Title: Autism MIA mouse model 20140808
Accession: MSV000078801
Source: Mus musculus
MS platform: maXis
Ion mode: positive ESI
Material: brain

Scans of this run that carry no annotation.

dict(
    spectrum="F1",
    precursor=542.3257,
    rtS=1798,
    mz_values=[104.0807, 146.9824, 179.0491, 184.0730, 191.1235, 222.9855, 361.2942, 362.0910, 394.8287, 399.7552, 403.2055, 420.8142, 426.3266, 451.4891, 483.9046, 488.5391, 489.9905, 492.1673, 498.2570, 498.4988, 498.9992, 506.2908, 507.4958, 507.9823, 510.0067, 516.4867, 519.0138, 519.7343],
    intensity_values=[397, 321, 289, 692, 289, 314, 327, 289, 353, 391, 365, 308, 321, 372, 314, 321, 378, 301, 353, 622, 513, 295, 1000, 314, 455, 353, 301, 314]
)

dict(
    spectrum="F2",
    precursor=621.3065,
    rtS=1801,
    mz_values=[95.0803, 150.1037, 171.1063, 205.1551, 237.2083, 273.2477, 280.9599, 299.0606, 354.8886, 361.2758, 361.3457, 362.2715, 393.0681, 395.8365, 399.2858, 414.3815, 455.3975, 464.8793, 473.1949, 474.2986, 516.2130, 526.8115, 546.8656, 550.2188, 575.2455, 582.8679, 604.1234, 621.3018],
    intensity_values=[198, 182, 159, 186, 155, 171, 171, 163, 167, 1000, 213, 531, 155, 147, 205, 159, 167, 174, 151, 151, 163, 155, 178, 171, 225, 159, 151, 182]
)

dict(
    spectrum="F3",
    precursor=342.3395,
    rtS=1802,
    mz_values=[118.9192, 147.1174, 149.1284, 173.1333, 175.1038, 187.1473, 190.9640, 203.1721, 208.9923, 255.8757, 256.9360, 261.1797, 275.1378, 283.2686, 283.3047, 284.2593, 288.0805, 290.8411, 307.2276, 311.1576, 313.1179, 316.8551, 321.8762, 325.2491, 329.1588, 329.2418, 339.1801, 340.0449],
    intensity_values=[330, 447, 398, 437, 427, 388, 340, 359, 447, 466, 369, 408, 398, 1000, 398, 388, 398, 301, 359, 291, 359, 369, 524, 320, 437, 476, 447, 359]
)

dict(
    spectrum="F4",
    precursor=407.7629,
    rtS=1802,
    mz_values=[117.9152, 137.9106, 159.0447, 163.0163, 184.0733, 258.0495, 265.2769, 267.1586, 269.0437, 273.2939, 293.1795, 295.1964, 296.2169, 311.1913, 313.1988, 327.3899, 327.8830, 330.1986, 331.2545, 362.0038, 363.1245, 365.1546, 385.7541, 385.9144, 386.2582, 394.7608, 394.7827, 395.2909],
    intensity_values=[226, 312, 209, 235, 355, 226, 214, 209, 201, 197, 355, 231, 222, 1000, 239, 239, 201, 269, 218, 209, 205, 291, 367, 226, 333, 218, 479, 265]
)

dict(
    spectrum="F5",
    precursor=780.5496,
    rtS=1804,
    mz_values=[94.9155, 133.0917, 146.9774, 175.1327, 184.0751, 257.1303, 293.1447, 343.1391, 385.2738, 441.7987, 449.8261, 525.3428, 570.2440, 575.4988, 577.4891, 597.4846, 632.5175, 686.7994, 694.9843, 699.6312, 700.7467, 722.4996, 734.7910, 754.5364, 762.1752, 776.5704, 777.3298, 777.4739],
    intensity_values=[488, 378, 307, 386, 1000, 260, 362, 276, 362, 323, 425, 354, 268, 504, 315, 362, 299, 283, 307, 299, 441, 299, 252, 331, 283, 268, 283, 362]
)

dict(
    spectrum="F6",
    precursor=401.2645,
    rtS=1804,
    mz_values=[124.9881, 147.9989, 180.9537, 214.9179, 216.8344, 236.0948, 240.0280, 269.2360, 270.2788, 271.1448, 277.2095, 291.1360, 294.2180, 295.1977, 302.8897, 313.1992, 316.8691, 319.1931, 321.2021, 337.2130, 339.2150, 350.7874, 359.8881, 389.4417, 395.6624, 398.2576, 399.2739, 401.2675],
    intensity_values=[308, 327, 264, 296, 277, 365, 333, 283, 440, 289, 308, 264, 396, 289, 428, 302, 333, 440, 654, 327, 289, 346, 428, 283, 271, 321, 302, 1000]
)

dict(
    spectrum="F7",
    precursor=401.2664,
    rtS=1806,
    mz_values=[166.0564, 191.1094, 219.2125, 251.8960, 270.2825, 295.1960, 305.0736, 307.8654, 320.8563, 321.2054, 323.2293, 334.9002, 337.1962, 339.1430, 339.2178, 340.2281, 341.2115, 343.1941, 351.9911, 355.1543, 357.2341, 358.3617, 372.8545, 374.4073, 389.2688, 398.7814, 399.2577, 401.2659],
    intensity_values=[217, 246, 227, 271, 251, 222, 271, 241, 222, 409, 222, 222, 261, 291, 276, 409, 241, 222, 266, 256, 315, 227, 276, 232, 261, 246, 256, 1000]
)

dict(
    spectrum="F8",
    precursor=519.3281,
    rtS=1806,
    mz_values=[164.1096, 166.0666, 173.0023, 175.9361, 184.0720, 186.0751, 361.3492, 392.1104, 394.7806, 397.8881, 420.8339, 435.1863, 443.7440, 444.9806, 478.3558, 479.0824, 481.7191, 497.1967, 498.4679, 498.4969, 498.5970, 499.0132, 499.7610, 506.2855, 507.4902, 508.0009, 517.3065, 517.3472],
    intensity_values=[348, 292, 248, 298, 1000, 273, 304, 311, 366, 248, 248, 317, 248, 360, 255, 317, 348, 329, 273, 248, 342, 304, 366, 379, 640, 261, 273, 280]
)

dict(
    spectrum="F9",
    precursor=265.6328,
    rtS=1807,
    mz_values=[112.9885, 131.0077, 145.9258, 149.0093, 151.0527, 164.9002, 173.1279, 179.9812, 183.8970, 183.9510, 184.0712, 197.7916, 212.1516, 214.0616, 214.1256, 220.1851, 221.8553, 228.9933, 231.1529, 239.8369, 244.9293, 247.1187, 248.1294, 248.9884, 253.1567, 255.1316],
    intensity_values=[583, 833, 917, 533, 800, 733, 583, 683, 683, 933, 767, 817, 950, 1000, 900, 833, 650, 883, 817, 483, 517, 733, 683, 717, 783, 483]
)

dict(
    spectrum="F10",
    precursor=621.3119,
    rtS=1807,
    mz_values=[76.1025, 103.0606, 105.0729, 129.0538, 186.1365, 214.7720, 234.1707, 269.2260, 287.2438, 317.0424, 317.1132, 340.0664, 343.1867, 361.2731, 362.2799, 390.1324, 400.8844, 410.2587, 415.3532, 432.2007, 492.3209, 546.7350, 563.2660, 568.7820, 573.2437, 595.2897, 606.0745, 618.8591],
    intensity_values=[114, 175, 125, 119, 106, 109, 103, 106, 109, 135, 130, 114, 106, 1000, 485, 117, 119, 138, 156, 122, 109, 106, 156, 138, 109, 117, 109, 111]
)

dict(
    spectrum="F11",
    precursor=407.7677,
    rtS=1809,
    mz_values=[122.0336, 125.0014, 139.9943, 159.0496, 184.0670, 233.9305, 245.1597, 267.1356, 293.1778, 293.2173, 311.1864, 313.2085, 321.8795, 329.2199, 360.0615, 385.2659, 385.7588, 385.7891, 386.1289, 386.2601, 386.7796, 387.7482, 388.9002, 394.7562, 395.2538, 395.7590, 395.8719, 397.2341],
    intensity_values=[253, 281, 249, 249, 277, 300, 207, 198, 571, 230, 622, 226, 212, 226, 226, 230, 1000, 267, 194, 244, 313, 249, 212, 811, 378, 286, 198, 226]
)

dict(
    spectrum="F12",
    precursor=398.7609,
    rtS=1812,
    mz_values=[123.1211, 181.0258, 199.1952, 215.1365, 240.0279, 258.0429, 264.2639, 293.1807, 295.1976, 312.1859, 313.2067, 319.1990, 321.1913, 322.2150, 331.2069, 337.2051, 339.2216, 340.2206, 349.0911, 358.0532, 367.2547, 377.7653, 377.9091, 378.2533, 387.7776, 390.9970, 396.7666, 398.7640],
    intensity_values=[431, 459, 523, 523, 431, 495, 532, 661, 707, 422, 550, 413, 413, 486, 431, 422, 1000, 477, 605, 504, 569, 431, 459, 440, 633, 504, 422, 954]
)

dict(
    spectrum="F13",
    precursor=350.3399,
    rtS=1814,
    mz_values=[120.0799, 137.1411, 145.0984, 161.0975, 180.0721, 185.8926, 207.0821, 225.0747, 230.9355, 254.8778, 262.9275, 263.1629, 267.1650, 276.0488, 290.9020, 292.1208, 296.9222, 300.7273, 302.8863, 307.1857, 311.0733, 316.0486, 317.9993, 324.9234, 326.1066, 330.3792, 336.9753, 350.3413],
    intensity_values=[410, 479, 308, 325, 530, 256, 419, 444, 308, 265, 333, 393, 453, 419, 376, 333, 419, 402, 273, 419, 291, 325, 265, 427, 316, 376, 487, 1000]
)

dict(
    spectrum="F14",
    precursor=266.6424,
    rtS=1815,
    mz_values=[121.1041, 125.0238, 129.9019, 136.9302, 137.0970, 149.0799, 153.1522, 154.9514, 162.9351, 166.9290, 177.1623, 182.9198, 190.2256, 193.1438, 194.1329, 207.0709, 211.9724, 212.1433, 216.1296, 217.0661, 219.9525, 223.9411, 237.9274, 240.0252, 240.0971, 244.9577, 252.2342, 254.0058],
    intensity_values=[692, 615, 584, 984, 615, 600, 600, 692, 600, 692, 1000, 892, 539, 600, 877, 846, 692, 846, 677, 723, 738, 815, 831, 646, 600, 723, 539, 539]
)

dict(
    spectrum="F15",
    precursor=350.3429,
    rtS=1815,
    mz_values=[111.1133, 123.1169, 124.1317, 133.1010, 135.1159, 184.0727, 252.9578, 299.8971, 300.9173, 302.8831, 302.9489, 303.9430, 305.6962, 306.0544, 308.9100, 309.2666, 321.8800, 322.1690, 328.2037, 328.8597, 330.1333, 331.1086, 331.3199, 331.7109, 338.1593, 338.8947, 339.3964, 348.8354],
    intensity_values=[915, 661, 644, 915, 831, 763, 559, 746, 559, 813, 695, 746, 864, 610, 695, 1000, 763, 831, 864, 627, 678, 695, 813, 746, 831, 813, 831, 898]
)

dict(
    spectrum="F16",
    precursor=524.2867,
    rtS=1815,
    mz_values=[156.0150, 167.0832, 173.0236, 245.0667, 274.1296, 337.2859, 367.2971, 382.7960, 385.1182, 386.2780, 390.0506, 405.0284, 411.0896, 442.4975, 447.8172, 457.0501, 461.2171, 465.8321, 476.3192, 478.3176, 480.4814, 483.6597, 494.8575, 495.8002, 498.4934, 498.9843, 506.2686, 508.5081],
    intensity_values=[330, 411, 366, 491, 500, 366, 455, 500, 411, 357, 455, 447, 339, 438, 357, 447, 714, 473, 366, 339, 420, 357, 357, 348, 1000, 420, 393, 571]
)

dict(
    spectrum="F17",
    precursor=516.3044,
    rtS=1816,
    mz_values=[119.0364, 136.9480, 177.1146, 184.0721, 282.2314, 311.2633, 313.2165, 318.7552, 332.1455, 384.7357, 387.7487, 392.8280, 430.8341, 441.9663, 445.2791, 446.9717, 447.2492, 448.7475, 456.2724, 458.8244, 470.6553, 472.2960, 479.1615, 487.0721, 508.2658, 513.3035, 514.3352, 516.3087],
    intensity_values=[235, 207, 239, 488, 197, 338, 253, 216, 211, 244, 230, 207, 221, 193, 225, 225, 268, 286, 235, 244, 239, 202, 268, 230, 202, 272, 319, 1000]
)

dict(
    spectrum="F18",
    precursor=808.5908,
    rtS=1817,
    mz_values=[138.1303, 146.9778, 152.1007, 159.1375, 184.0746, 207.1509, 269.0601, 279.1798, 367.2894, 476.3538, 483.3579, 549.4964, 574.3592, 599.1830, 602.5413, 638.9656, 643.3107, 645.4155, 651.5171, 657.7800, 710.1057, 713.3894, 716.1698, 724.4577, 768.1052, 783.9362, 787.3806, 805.5850],
    intensity_values=[175, 264, 255, 217, 1000, 203, 245, 179, 236, 175, 160, 189, 193, 189, 160, 269, 231, 208, 231, 212, 260, 170, 189, 175, 241, 170, 165, 189]
)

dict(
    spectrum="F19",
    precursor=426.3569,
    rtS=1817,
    mz_values=[102.0960, 118.9191, 149.0239, 149.1332, 158.9744, 163.0187, 199.1223, 213.1114, 219.1743, 237.0368, 296.1071, 299.9001, 301.3585, 311.1933, 316.9894, 319.1775, 325.2488, 330.0900, 351.0071, 363.8825, 369.3651, 378.0484, 379.0930, 385.7735, 386.1720, 396.8024, 402.9935, 406.8948],
    intensity_values=[661, 631, 800, 723, 646, 600, 631, 954, 569, 815, 815, 785, 785, 846, 585, 692, 677, 646, 723, 600, 785, 754, 769, 939, 615, 1000, 754, 600]
)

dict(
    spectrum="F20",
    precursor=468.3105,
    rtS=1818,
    mz_values=[116.0484, 146.1541, 184.0698, 215.0986, 238.9755, 250.2608, 261.1313, 270.1013, 320.8779, 330.3755, 339.2823, 341.0721, 370.2751, 379.8755, 380.8566, 386.8756, 395.9037, 402.2354, 404.3518, 409.8643, 424.2798, 427.4477, 431.3415, 437.6540, 442.2042, 450.7350, 450.8134, 451.2463],
    intensity_values=[339, 268, 1000, 291, 283, 291, 354, 536, 409, 386, 276, 299, 394, 370, 354, 331, 299, 370, 339, 307, 354, 315, 465, 449, 307, 331, 339, 394]
)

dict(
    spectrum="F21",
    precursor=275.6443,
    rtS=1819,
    mz_values=[104.1009, 116.9649, 119.8795, 130.9759, 135.8772, 140.9559, 166.8466, 170.9164, 180.9430, 181.0446, 184.0719, 198.9287, 198.9540, 199.1223, 203.0473, 216.9457, 221.0388, 234.9536, 235.9512, 237.9254, 237.9868, 240.0938, 241.1167, 242.1398, 254.1260, 257.9727, 258.1708, 273.1852],
    intensity_values=[224, 368, 344, 256, 280, 200, 608, 232, 208, 264, 296, 312, 504, 296, 264, 424, 320, 1000, 440, 368, 344, 336, 232, 464, 256, 320, 368, 320]
)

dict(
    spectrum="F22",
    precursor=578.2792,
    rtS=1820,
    mz_values=[147.0956, 184.0723, 210.1149, 219.2068, 233.0708, 238.9818, 254.9922, 293.1790, 311.1832, 335.1237, 338.8945, 339.2167, 390.3175, 390.8834, 395.2909, 398.7458, 448.1789, 457.1689, 473.2038, 481.7483, 497.9806, 515.2153, 523.2441, 532.2673, 534.2634, 536.2093, 553.1941, 575.3506],
    intensity_values=[758, 621, 833, 788, 712, 667, 1000, 621, 970, 636, 621, 697, 621, 758, 697, 697, 742, 758, 636, 818, 712, 773, 727, 667, 682, 682, 682, 788]
)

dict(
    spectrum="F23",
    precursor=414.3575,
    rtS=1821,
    mz_values=[104.1111, 132.9816, 157.0150, 184.9720, 208.1623, 243.0690, 267.1033, 291.1769, 311.1576, 315.9779, 319.2006, 320.1988, 321.2077, 331.1713, 337.2067, 338.1993, 340.0705, 343.1871, 353.8893, 354.8737, 364.8582, 366.8740, 367.3541, 370.8036, 389.7520, 392.2172, 395.2751, 414.3527],
    intensity_values=[369, 315, 338, 431, 369, 438, 300, 385, 331, 308, 869, 331, 346, 338, 838, 300, 377, 300, 438, 438, 392, 369, 423, 300, 492, 385, 362, 1000]
)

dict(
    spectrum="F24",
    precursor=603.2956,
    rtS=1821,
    mz_values=[98.9858, 133.0986, 145.1008, 155.0057, 184.0780, 185.1289, 200.1479, 209.0411, 245.2253, 258.0751, 266.9993, 289.2495, 350.0469, 369.6826, 387.0441, 440.2372, 453.6638, 465.1668, 483.3158, 518.3116, 525.6758, 528.0812, 532.2751, 562.0639, 576.8445, 596.2950, 600.3467, 600.3836],
    intensity_values=[367, 1000, 581, 359, 402, 453, 376, 385, 367, 359, 419, 402, 461, 376, 385, 470, 359, 427, 402, 410, 427, 470, 444, 359, 487, 385, 376, 385]
)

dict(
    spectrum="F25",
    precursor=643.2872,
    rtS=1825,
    mz_values=[109.0976, 119.0797, 185.1369, 190.9446, 203.1804, 213.0156, 253.1505, 269.2229, 283.0228, 284.0345, 311.2556, 315.1300, 448.2080, 463.1872, 464.1977, 497.1730, 507.1317, 514.3126, 517.2977, 541.3598, 554.1342, 568.0143, 570.6285, 573.4535, 595.6248, 600.2650, 601.2382, 643.2872],
    intensity_values=[203, 207, 207, 248, 437, 297, 212, 221, 585, 194, 180, 234, 194, 189, 203, 207, 212, 261, 212, 198, 239, 203, 207, 243, 234, 185, 189, 1000]
)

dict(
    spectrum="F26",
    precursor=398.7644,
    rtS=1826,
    mz_values=[163.0077, 166.0591, 181.0260, 184.0698, 211.9694, 237.0981, 293.1772, 298.3112, 302.2430, 303.1910, 311.1908, 312.0421, 313.1908, 315.1937, 337.2050, 338.2029, 339.2194, 341.2412, 343.1929, 350.1138, 359.0701, 367.1978, 368.6663, 372.9048, 383.2198, 387.2632, 387.7759, 392.2487],
    intensity_values=[469, 304, 505, 454, 227, 242, 335, 247, 237, 232, 526, 314, 237, 227, 1000, 397, 376, 247, 237, 247, 407, 278, 258, 304, 268, 227, 242, 263]
)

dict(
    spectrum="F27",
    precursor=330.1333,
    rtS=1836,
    mz_values=[107.0863, 136.9271, 136.9460, 143.0888, 154.9376, 157.0151, 157.1023, 166.0285, 180.9807, 192.9532, 197.0349, 219.0157, 228.9867, 240.2563, 261.9099, 262.9730, 263.8992, 274.0968, 274.9435, 282.9068, 282.9971, 286.0829, 287.1265, 290.9058, 291.8969, 298.9029, 298.9957, 328.2722],
    intensity_values=[343, 815, 268, 407, 1000, 463, 417, 343, 306, 296, 361, 389, 519, 296, 370, 398, 398, 407, 333, 370, 398, 621, 444, 352, 528, 426, 370, 463]
)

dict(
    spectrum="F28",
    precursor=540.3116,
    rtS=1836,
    mz_values=[102.0179, 104.1031, 203.0957, 224.0648, 375.1125, 389.1049, 413.1605, 435.1873, 436.2000, 452.6653, 455.0460, 460.4532, 466.1198, 475.7163, 480.4956, 481.2418, 483.7473, 487.9286, 503.8600, 504.9005, 507.5071, 508.0060, 508.5127, 530.2132, 532.7206, 533.8043, 537.2970, 538.7591],
    intensity_values=[280, 482, 275, 223, 301, 357, 275, 244, 244, 223, 228, 306, 249, 270, 285, 389, 233, 301, 264, 223, 1000, 228, 244, 233, 223, 378, 244, 254]
)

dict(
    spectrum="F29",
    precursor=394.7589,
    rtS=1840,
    mz_values=[181.0263, 184.0771, 186.0367, 254.1487, 261.1448, 266.9315, 295.2102, 308.1978, 311.1835, 312.1866, 321.0852, 330.1377, 333.1070, 335.0441, 341.0985, 343.1912, 346.0262, 349.1073, 349.2740, 358.1091, 358.2385, 360.3680, 364.0806, 367.1929, 385.7598, 385.8525, 386.7856, 393.2209],
    intensity_values=[625, 491, 500, 447, 554, 527, 473, 509, 598, 455, 455, 518, 554, 634, 455, 571, 482, 1000, 491, 669, 562, 491, 455, 741, 571, 491, 455, 598]
)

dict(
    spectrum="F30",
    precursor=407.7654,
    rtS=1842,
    mz_values=[135.9630, 223.1427, 280.1140, 293.1779, 293.3592, 295.1887, 300.8445, 310.7997, 311.1878, 312.2002, 313.1997, 330.1997, 339.2202, 343.1170, 348.8795, 351.2233, 363.3025, 385.7525, 385.8751, 386.2551, 387.2591, 394.7573, 394.7967, 395.2626, 396.7509, 398.7456, 403.7585, 406.2623],
    intensity_values=[212, 255, 281, 480, 203, 584, 199, 234, 654, 333, 299, 255, 195, 229, 212, 199, 294, 416, 229, 212, 342, 1000, 195, 567, 403, 195, 238, 242]
)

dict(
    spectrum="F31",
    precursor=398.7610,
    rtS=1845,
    mz_values=[93.0017, 111.1195, 164.9234, 187.1474, 194.7693, 209.0269, 256.0094, 258.1359, 297.8517, 311.1865, 312.1898, 319.1851, 319.9812, 331.2192, 337.2105, 338.2130, 339.2217, 340.2190, 341.2451, 354.8814, 357.2312, 359.3794, 368.8994, 375.1354, 375.8714, 378.2460, 386.7612, 397.2584],
    intensity_values=[352, 392, 384, 360, 416, 376, 352, 352, 440, 1000, 496, 400, 376, 552, 600, 496, 840, 592, 392, 456, 608, 472, 384, 408, 392, 432, 664, 496]
)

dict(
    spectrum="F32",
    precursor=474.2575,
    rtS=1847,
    mz_values=[104.1050, 133.0894, 135.1181, 142.0237, 146.0004, 154.9512, 244.2330, 246.9596, 304.2757, 311.1922, 311.2612, 311.2944, 370.1224, 375.9561, 376.1634, 382.2435, 387.8857, 405.1578, 406.6986, 414.8838, 421.3445, 426.8234, 432.2340, 449.0591, 454.4095, 461.9431, 469.2715, 474.2565],
    intensity_values=[339, 283, 272, 272, 267, 239, 228, 306, 272, 528, 256, 217, 217, 272, 222, 294, 250, 267, 328, 244, 222, 272, 306, 272, 228, 333, 228, 1000]
)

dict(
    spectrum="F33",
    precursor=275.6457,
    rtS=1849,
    mz_values=[65.9148, 100.0769, 112.9907, 149.1333, 167.0445, 168.0818, 180.9495, 186.9270, 192.9586, 194.9025, 208.9520, 213.9426, 216.9605, 226.1171, 232.9342, 234.9520, 237.0614, 240.0939, 241.1014, 246.1229, 250.8496, 250.9441, 253.9740, 257.7366, 258.1103, 260.0113, 262.9405, 267.1270],
    intensity_values=[412, 579, 363, 353, 559, 441, 706, 382, 490, 392, 431, 353, 451, 441, 392, 451, 431, 500, 529, 520, 520, 402, 382, 539, 392, 392, 451, 1000]
)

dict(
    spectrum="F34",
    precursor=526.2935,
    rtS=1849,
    mz_values=[93.0746, 98.9957, 117.0660, 136.9270, 162.0201, 169.8316, 184.0742, 184.0969, 199.9257, 245.0790, 322.0974, 323.7661, 339.2923, 385.3131, 386.2701, 443.6902, 450.8771, 452.0728, 459.7149, 464.7552, 471.2723, 475.7246, 503.1859, 505.7315, 506.8366, 507.7054, 508.3060, 524.2635],
    intensity_values=[822, 786, 786, 822, 696, 893, 768, 947, 893, 964, 822, 750, 929, 732, 696, 982, 750, 804, 1000, 732, 768, 911, 875, 768, 750, 929, 714, 822]
)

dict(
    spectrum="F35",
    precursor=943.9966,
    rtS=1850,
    mz_values=[104.1050, 146.9799, 184.0745, 218.9126, 265.9023, 401.2712, 425.2514, 435.1993, 440.9677, 447.1608, 459.2375, 494.3159, 495.3130, 495.3528, 496.3624, 516.2946, 517.2936, 524.2544, 533.2803, 594.3544, 762.9774, 779.8215, 781.5771, 794.5890, 840.6506, 888.3953, 942.1584, 943.9897],
    intensity_values=[383, 317, 367, 300, 350, 258, 333, 308, 367, 292, 317, 1000, 250, 767, 300, 267, 433, 275, 250, 300, 267, 300, 367, 275, 292, 367, 292, 267]
)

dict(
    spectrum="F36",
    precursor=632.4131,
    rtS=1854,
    mz_values=[104.1062, 184.0709, 243.8943, 358.0760, 412.2713, 432.1924, 450.1889, 453.2444, 461.3618, 473.7487, 478.2997, 494.3485, 496.2115, 503.2570, 516.3056, 522.1619, 532.2749, 538.5322, 551.7637, 561.7950, 569.3375, 579.4165, 586.8351, 587.2301, 600.9117, 614.3565, 629.6004, 632.4222],
    intensity_values=[849, 428, 370, 437, 378, 344, 344, 344, 403, 420, 403, 386, 353, 344, 798, 471, 353, 361, 420, 403, 420, 344, 395, 361, 370, 344, 428, 1000]
)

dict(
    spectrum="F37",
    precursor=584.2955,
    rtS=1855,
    mz_values=[62.9225, 101.0979, 104.0765, 104.1070, 146.9807, 218.9300, 228.8941, 293.1794, 295.1601, 311.2410, 336.8802, 339.3043, 457.2327, 458.1298, 459.2509, 477.2867, 483.2349, 484.2320, 490.2055, 496.3353, 516.2975, 518.3112, 534.2353, 535.3021, 545.3319, 545.9125, 566.0114, 581.1071],
    intensity_values=[409, 314, 416, 380, 518, 307, 292, 380, 307, 321, 292, 314, 883, 285, 314, 350, 321, 401, 328, 350, 1000, 343, 321, 307, 321, 380, 358, 285]
)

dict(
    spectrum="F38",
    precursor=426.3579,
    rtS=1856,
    mz_values=[136.9339, 149.1333, 195.1024, 211.0671, 223.1102, 227.0599, 270.3008, 302.8448, 305.9255, 306.2038, 311.1927, 317.2021, 339.1215, 341.2339, 343.1997, 348.8908, 362.1930, 365.2267, 370.1874, 371.2162, 373.2352, 381.8587, 385.0204, 386.2856, 387.2202, 389.2418, 400.7535, 403.1614],
    intensity_values=[360, 396, 378, 342, 469, 378, 342, 487, 360, 351, 504, 369, 459, 378, 496, 333, 396, 351, 459, 1000, 414, 351, 378, 514, 369, 441, 432, 504]
)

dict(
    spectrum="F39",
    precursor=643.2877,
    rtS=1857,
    mz_values=[95.0823, 107.0554, 121.0998, 160.0696, 198.9598, 281.1836, 283.0165, 283.0673, 284.0283, 330.6977, 363.3105, 403.2336, 427.0907, 481.0482, 484.2897, 514.3043, 529.2291, 540.5096, 565.3076, 578.7137, 595.7809, 597.7531, 600.2557, 607.3687, 610.5189, 611.0840, 623.9956, 643.2838],
    intensity_values=[224, 268, 210, 234, 259, 263, 585, 234, 244, 375, 229, 234, 219, 278, 224, 263, 268, 234, 259, 254, 224, 219, 244, 288, 283, 215, 249, 1000]
)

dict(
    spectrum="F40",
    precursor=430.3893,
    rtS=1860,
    mz_values=[134.1030, 161.1328, 162.0175, 162.8056, 173.9296, 184.0753, 205.1381, 208.9951, 241.1044, 254.8842, 255.1223, 267.1379, 276.1443, 290.8987, 294.1769, 295.1910, 311.1929, 311.2937, 312.3029, 333.2806, 351.1451, 362.1248, 380.6705, 385.7472, 387.3140, 407.7779, 408.7823, 424.8455],
    intensity_values=[333, 340, 433, 333, 433, 468, 305, 347, 326, 340, 312, 333, 674, 354, 418, 354, 489, 1000, 511, 390, 447, 333, 418, 347, 319, 340, 404, 482]
)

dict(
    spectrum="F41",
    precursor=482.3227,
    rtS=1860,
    mz_values=[104.1087, 123.0859, 130.0582, 149.1357, 184.0717, 185.0639, 230.7965, 275.7614, 278.1473, 286.1196, 289.9431, 320.0308, 321.1559, 373.0930, 384.3962, 392.0754, 405.1681, 422.3204, 424.4808, 441.9201, 463.2559, 465.1763, 465.2053, 476.3839, 479.3484, 480.2070, 480.4069, 482.3229],
    intensity_values=[260, 208, 250, 193, 1000, 193, 311, 193, 288, 208, 226, 222, 260, 278, 288, 236, 217, 241, 236, 278, 203, 245, 212, 292, 212, 325, 193, 495]
)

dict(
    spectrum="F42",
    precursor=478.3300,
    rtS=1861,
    mz_values=[98.9833, 124.9993, 131.1080, 155.8237, 184.1022, 251.1677, 252.9292, 257.0188, 273.1229, 276.1446, 316.7312, 334.9998, 351.1302, 355.7282, 367.2130, 385.8440, 390.1459, 390.7575, 410.5008, 422.1693, 423.2853, 431.4656, 433.2455, 449.0169, 456.2254, 464.3008, 467.5542, 476.3216],
    intensity_values=[719, 688, 672, 906, 828, 625, 656, 688, 688, 672, 891, 641, 812, 688, 641, 703, 969, 891, 1000, 734, 828, 797, 875, 719, 750, 641, 688, 781]
)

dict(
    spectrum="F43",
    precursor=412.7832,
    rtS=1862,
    mz_values=[125.0016, 135.0002, 135.0719, 142.0298, 163.0137, 171.1506, 199.0214, 221.1513, 227.0540, 262.8889, 263.9992, 319.1945, 319.2560, 324.9301, 329.0903, 331.2148, 337.2072, 338.8689, 339.2204, 349.1026, 358.1138, 361.1116, 366.0481, 368.1473, 371.1905, 377.3415, 378.0681, 410.1747],
    intensity_values=[524, 428, 365, 349, 381, 389, 437, 500, 333, 333, 389, 508, 349, 405, 428, 413, 1000, 428, 667, 349, 357, 452, 437, 484, 452, 389, 365, 357]
)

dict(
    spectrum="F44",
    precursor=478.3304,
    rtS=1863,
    mz_values=[109.0957, 124.9994, 154.0418, 184.0716, 184.0950, 185.9335, 224.1005, 247.0817, 266.2722, 314.8693, 318.1203, 329.1880, 364.2814, 367.6746, 369.1364, 371.9727, 383.3643, 390.0978, 394.7617, 397.2625, 399.9979, 401.9609, 437.6588, 438.8411, 456.1792, 457.0417, 476.3540, 478.3307],
    intensity_values=[279, 293, 250, 1000, 322, 329, 286, 264, 364, 350, 286, 286, 257, 250, 343, 250, 250, 322, 314, 336, 286, 257, 336, 300, 379, 322, 271, 307]
)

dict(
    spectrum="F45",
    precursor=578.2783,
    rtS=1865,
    mz_values=[46.0245, 144.0136, 149.1333, 153.0685, 162.0125, 162.0454, 162.9427, 177.0326, 233.0678, 244.0590, 251.2354, 267.2269, 296.1485, 315.8508, 375.9176, 407.7580, 413.3098, 446.9380, 447.2998, 448.3053, 497.1841, 526.3555, 532.7754, 546.1873, 555.7929, 576.3461, 576.4197, 578.2732],
    intensity_values=[309, 257, 520, 246, 234, 280, 257, 263, 314, 286, 246, 269, 257, 303, 297, 246, 314, 246, 240, 246, 332, 257, 292, 280, 337, 680, 286, 1000]
)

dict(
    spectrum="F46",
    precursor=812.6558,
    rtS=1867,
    mz_values=[104.1074, 154.8226, 184.0753, 185.0731, 299.2567, 313.2938, 388.8457, 476.3232, 517.3219, 518.3026, 525.5117, 549.4890, 554.5325, 598.5259, 602.7656, 603.2441, 672.4976, 683.9159, 687.2689, 756.5865, 764.2576, 770.5095, 780.9601, 810.1004, 810.3381, 810.5734, 810.6137, 810.6700],
    intensity_values=[181, 134, 1000, 297, 174, 163, 149, 261, 145, 159, 138, 130, 156, 134, 138, 207, 130, 149, 130, 159, 141, 149, 156, 145, 145, 232, 199, 130]
)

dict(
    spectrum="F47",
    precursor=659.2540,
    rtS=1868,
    mz_values=[104.1031, 154.9390, 172.9504, 184.0689, 209.1218, 263.1310, 271.2467, 280.9703, 327.2103, 343.2206, 344.2381, 380.6709, 405.2285, 409.2774, 409.9777, 422.2637, 424.1617, 450.2570, 497.1984, 498.2074, 503.3647, 532.2985, 542.7726, 603.7234, 605.1998, 622.0600, 641.4010, 659.2451],
    intensity_values=[491, 286, 311, 280, 286, 248, 273, 311, 267, 261, 255, 255, 255, 342, 248, 373, 242, 354, 261, 255, 317, 391, 311, 267, 286, 329, 267, 1000]
)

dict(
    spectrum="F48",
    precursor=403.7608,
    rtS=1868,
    mz_values=[93.0746, 109.1019, 125.0039, 135.0073, 137.1412, 163.1230, 184.0791, 226.1202, 248.1174, 268.1021, 270.0690, 282.9168, 293.1780, 295.1954, 296.2924, 311.1948, 312.1887, 313.2006, 329.1937, 330.2014, 339.2243, 385.7547, 394.2798, 394.7666, 395.2541, 398.3571, 401.7376, 402.2400],
    intensity_values=[294, 344, 325, 306, 400, 312, 394, 325, 288, 288, 288, 281, 488, 406, 319, 481, 413, 300, 650, 506, 319, 763, 319, 1000, 675, 300, 394, 288]
)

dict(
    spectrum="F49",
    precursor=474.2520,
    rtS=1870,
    mz_values=[104.1049, 148.9171, 177.0007, 184.0751, 276.1511, 305.9879, 312.1824, 315.1758, 377.1790, 389.4495, 394.7373, 395.2788, 396.2321, 405.1461, 406.7086, 413.0507, 417.7315, 424.7838, 426.3056, 429.1390, 431.0483, 431.2267, 432.7012, 433.2018, 444.7124, 450.7273, 471.3409, 474.2493],
    intensity_values=[362, 349, 295, 362, 362, 302, 302, 335, 356, 322, 302, 369, 295, 315, 550, 315, 302, 349, 309, 396, 302, 570, 309, 362, 356, 577, 295, 1000]
)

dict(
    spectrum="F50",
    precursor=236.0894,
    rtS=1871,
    mz_values=[107.0840, 135.0533, 135.0837, 136.0719, 147.0449, 152.0466, 168.9232, 169.0602, 170.0052, 170.0726, 178.0631, 179.1846, 183.0218, 183.8000, 185.1373, 186.0715, 191.9411, 192.1169, 197.0206, 198.9371, 200.9362, 200.9559, 212.1603, 215.0228, 222.8903, 225.0925, 227.0807, 228.0856],
    intensity_values=[311, 286, 445, 471, 513, 126, 437, 496, 487, 496, 378, 378, 361, 151, 412, 1000, 479, 361, 319, 361, 386, 437, 454, 227, 134, 294, 260, 395]
)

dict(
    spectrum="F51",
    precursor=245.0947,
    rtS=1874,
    mz_values=[105.0687, 107.0880, 119.0839, 135.0823, 141.0525, 155.0054, 156.0505, 158.9918, 160.0498, 164.9231, 166.0153, 169.0531, 171.0202, 178.0542, 185.0166, 194.1312, 203.1264, 205.0694, 205.1064, 212.1522, 214.0701, 214.0855, 221.1473, 233.0491, 236.0866, 239.9353, 243.1244, 245.0948],
    intensity_values=[260, 432, 297, 604, 349, 323, 333, 427, 349, 344, 240, 1000, 250, 885, 521, 271, 292, 255, 323, 396, 266, 354, 516, 255, 281, 266, 255, 422]
)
